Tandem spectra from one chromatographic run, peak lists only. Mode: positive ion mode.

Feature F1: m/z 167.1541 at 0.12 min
84.960 100
102.970 19
120.981 7
125.986 5
128.019 5
143.997 5
167.154 36

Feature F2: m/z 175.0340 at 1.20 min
55.935 23
78.998 8
88.969 6
90.948 8
92.901 7
97.008 27
106.992 68
114.972 8
125.002 100
125.961 6
126.955 7
128.951 63
133.927 7
135.945 24
146.961 29
148.018 8
151.937 8
153.956 6
158.003 40
158.961 8
166.029 8
175.034 23

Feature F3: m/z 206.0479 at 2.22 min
52.000 6
56.946 6
59.050 14
65.000 7
84.960 100
91.886 8
101.092 7
102.959 7
102.971 7
104.883 7
116.053 12
125.986 33
127.949 7
143.997 29
184.969 10

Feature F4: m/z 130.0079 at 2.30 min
71.930 17
72.938 19
74.024 11
74.097 9
78.995 6
78.997 23
84.045 30
84.081 23
85.065 6
86.097 8
87.004 24
88.005 8
88.076 10
88.953 15
89.940 15
90.948 7
97.008 100
107.001 6
107.951 22
113.964 24
120.024 28
125.961 15

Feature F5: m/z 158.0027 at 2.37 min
55.935 37
70.066 4
72.081 6
72.938 16
78.998 17
88.969 11
90.948 14
90.977 15
97.008 48
106.992 89
107.951 13
111.968 5
113.964 53
114.972 6
125.002 100
125.961 8
128.951 58
131.974 18
135.945 30
146.961 15
153.956 6

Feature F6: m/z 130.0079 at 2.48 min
57.071 7
71.930 11
72.938 20
74.024 10
78.998 27
84.045 30
84.081 32
86.097 13
87.005 29
88.005 11
88.076 8
88.953 25
89.940 9
90.948 8
97.008 100
102.013 6
102.022 9
107.001 7
107.951 29
113.964 35
120.023 22
125.961 19

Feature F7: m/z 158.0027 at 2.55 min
55.935 37
72.081 8
72.938 13
78.998 20
88.969 9
90.948 12
90.977 24
97.008 49
98.097 6
106.992 94
107.951 12
111.968 6
113.964 44
114.972 6
125.003 100
125.961 6
128.951 55
131.974 17
135.945 21
146.961 15
153.956 9

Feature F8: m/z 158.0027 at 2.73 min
55.935 28
72.081 6
72.938 11
78.998 15
88.969 7
90.948 7
90.977 17
97.008 46
98.097 6
106.992 78
107.951 10
113.964 37
114.972 6
125.003 100
125.961 5
128.951 40
131.974 15
135.945 21
146.961 13
153.956 4

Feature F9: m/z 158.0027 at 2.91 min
55.935 33
70.066 5
72.081 11
72.938 10
78.998 18
88.969 8
90.948 13
90.977 34
97.008 48
98.097 8
106.992 95
107.951 11
111.969 7
113.964 43
114.972 5
125.002 100
125.961 6
128.951 42
131.974 21
135.945 21
146.961 13
153.956 6

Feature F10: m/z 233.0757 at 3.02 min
51.020 6
68.942 6
96.922 23
98.919 8
164.920 24
179.070 8
198.149 7
233.076 100

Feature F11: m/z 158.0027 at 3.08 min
55.935 22
59.050 4
72.081 14
72.938 10
78.998 16
88.969 6
90.948 9
90.977 33
97.008 48
98.097 9
106.992 93
107.951 8
113.964 33
114.972 5
125.002 100
125.961 6
128.951 44
131.974 19
135.945 16
146.961 15

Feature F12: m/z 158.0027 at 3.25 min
55.935 20
70.066 5
72.081 16
72.938 6
78.997 17
88.969 6
90.948 5
90.977 48
97.008 52
98.097 11
106.992 87
107.951 7
113.964 33
114.972 5
125.003 100
125.961 5
128.951 30
131.974 10
135.945 16
141.138 5
146.961 10
153.956 6

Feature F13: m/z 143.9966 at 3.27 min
72.081 16
84.960 63
97.008 4
98.061 4
100.112 100
102.971 11
103.956 7
114.115 41
120.024 19
120.981 4
121.966 28
122.019 8

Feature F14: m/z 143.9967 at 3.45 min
58.066 5
72.081 19
84.960 61
100.112 100
101.116 4
102.970 12
103.956 10
114.115 40
120.024 18
120.981 4
121.966 33
122.019 6

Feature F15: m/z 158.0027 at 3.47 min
55.935 24
70.066 5
72.081 18
72.938 7
78.998 20
88.969 5
90.948 8
90.977 75
97.008 41
98.097 13
106.992 93
107.951 6
113.964 25
125.003 100
128.951 37
131.974 15
135.945 12
141.138 5
146.961 10

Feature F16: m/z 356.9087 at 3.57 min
51.030 4
55.901 5
80.948 15
89.920 5
90.977 100
96.922 6
117.059 5
148.983 6
164.920 6
220.934 63
288.922 23

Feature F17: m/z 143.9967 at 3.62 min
72.081 17
84.960 54
97.008 4
98.097 4
100.112 100
101.116 4
102.970 10
103.956 9
114.115 33
115.119 4
120.024 14
121.966 29
122.019 5

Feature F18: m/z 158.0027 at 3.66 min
55.935 21
70.066 5
72.081 14
72.938 8
78.998 17
88.969 5
90.948 7
90.977 74
97.008 50
98.097 16
106.992 92
107.951 6
111.969 5
113.964 24
125.002 100
128.951 28
131.974 17
135.945 16
141.138 4
146.961 13

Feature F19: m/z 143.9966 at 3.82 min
72.081 15
84.960 44
98.097 5
100.112 100
102.971 7
103.956 8
114.115 29
120.024 12
121.966 31

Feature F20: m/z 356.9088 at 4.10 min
52.017 4
80.949 8
83.086 5
90.977 100
96.922 8
144.890 5
164.921 7
220.934 77
235.199 5
288.921 29
315.110 7

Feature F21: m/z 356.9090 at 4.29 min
59.912 4
69.067 4
80.948 11
82.945 8
90.977 100
96.922 8
159.802 5
164.920 6
220.934 60
237.292 4
288.922 27

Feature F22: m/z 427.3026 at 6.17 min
62.977 3
64.009 3
64.978 4
80.948 6
90.977 17
96.922 7
100.860 4
108.918 3
128.062 4
136.905 4
158.964 5
248.070 4
312.680 4
343.220 5
407.340 5
427.302 100

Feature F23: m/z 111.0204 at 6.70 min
72.938 5
77.999 4
87.004 100
88.005 70
89.002 24
96.010 9
97.010 37
98.008 18
106.015 5

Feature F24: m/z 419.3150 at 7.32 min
57.071 34
65.063 4
65.064 5
71.086 45
81.882 5
82.945 6
85.102 37
85.993 5
149.023 100
150.027 7
191.802 5
251.055 6
330.221 5
388.023 5

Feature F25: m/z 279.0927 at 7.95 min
83.061 5
86.922 5
89.962 4
95.086 5
115.065 5
127.172 5
135.036 5
136.087 5
149.023 9
171.990 5
173.082 7
181.210 6
200.093 8
202.075 5
219.057 17
239.103 13
279.093 100

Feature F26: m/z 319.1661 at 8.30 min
90.977 7
184.889 71
252.876 11
319.166 100

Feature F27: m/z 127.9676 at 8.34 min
77.002 6
85.007 8
86.007 100
86.941 7
95.012 13
104.952 8
111.968 80
112.967 9
118.967 6

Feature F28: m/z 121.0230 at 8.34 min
56.965 25
70.013 19
79.018 100
88.024 52

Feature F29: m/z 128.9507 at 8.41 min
77.999 7
86.007 6
87.004 100
96.010 12
111.968 5
113.964 76

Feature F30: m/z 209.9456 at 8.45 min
64.016 22
80.948 14
84.960 100
85.963 10
86.956 14
86.964 11
88.953 19
102.970 15
117.960 11
118.035 6
120.981 11
125.986 13
126.990 9
132.091 7
143.997 16
144.983 8
145.000 12
146.030 85
147.031 10
151.039 19
164.040 11
192.102 15

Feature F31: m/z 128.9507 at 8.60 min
77.999 7
86.007 7
87.004 100
96.010 12
111.968 5
113.964 82

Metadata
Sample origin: Homo sapiens
Mass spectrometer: Q Exactive
Run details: material: blood plasma
Data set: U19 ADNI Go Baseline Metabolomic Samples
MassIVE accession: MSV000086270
